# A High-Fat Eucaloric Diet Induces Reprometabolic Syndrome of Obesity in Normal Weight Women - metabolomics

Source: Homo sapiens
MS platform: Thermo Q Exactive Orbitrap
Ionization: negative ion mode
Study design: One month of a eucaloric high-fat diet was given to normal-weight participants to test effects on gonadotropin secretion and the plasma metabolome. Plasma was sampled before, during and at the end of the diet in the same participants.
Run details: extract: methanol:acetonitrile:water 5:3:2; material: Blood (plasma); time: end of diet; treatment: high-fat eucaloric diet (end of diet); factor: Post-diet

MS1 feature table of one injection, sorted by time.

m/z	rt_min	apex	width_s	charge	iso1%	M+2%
279.049	1.87	1.2e5	4	-	-	-
65.141	1.87	1.1e5	4	-	-	-
185.154	1.87	9.6e4	6	-	-	-
445.009	1.87	8.7e4	1	-	-	-
113.023	1.87	8.1e4	18	-	-	-
142.982	1.87	6.1e4	13	-	-	-
74.989	1.87	5.4e4	12	-	-	-
417.981	1.87	5.0e4	2	-	-	-
357.014	1.88	3.9e5	4	1	24	85
505.233	1.88	3.7e5	2	1	38	-
353.071	1.88	3.5e5	4	-	-	-
115.075	1.88	3.0e5	31	-	-	-
71.271	1.88	3.0e5	4	-	-	-
281.089	1.88	2.6e5	3	-	-	-
375.053	1.88	2.5e5	5	-	-	-
152.967	1.88	2.2e5	4	-	-	-
128.034	1.88	2.0e5	21	-	-	-
489.147	1.88	2.0e5	4	-	-	-
222.066	1.88	1.9e5	3	-	-	-
134.957	1.88	1.8e5	4	-	-	-
223.064	1.88	1.8e5	3	-	-	-
537.239	1.88	1.7e5	2	-	-	-
517.270	1.88	1.5e5	2	-	-	-
323.039	1.88	1.5e5	5	-	-	-
369.029	1.88	1.4e5	3	-	-	-
367.087	1.88	1.4e5	4	-	-	-
269.212	1.88	1.3e5	6	-	-	-
135.044	1.88	1.1e5	5	-	-	-
324.094	1.88	1.1e5	4	-	-	-
223.046	1.88	1.1e5	3	-	-	-
507.157	1.88	1.1e5	3	-	-	-
571.096	1.88	1.0e5	2	-	-	-
132.899	1.88	1.0e5	10	-	-	-
636.389	1.88	8.9e4	5	-	-	-
271.229	1.88	8.3e4	9	-	-	-
437.268	1.88	8.3e4	3	-	-	-
563.076	1.88	8.0e4	2	-	-	-
149.060	1.88	7.9e4	12	-	-	-
74.775	1.88	7.4e4	3	-	-	-
309.153	1.88	6.3e4	2	-	-	-
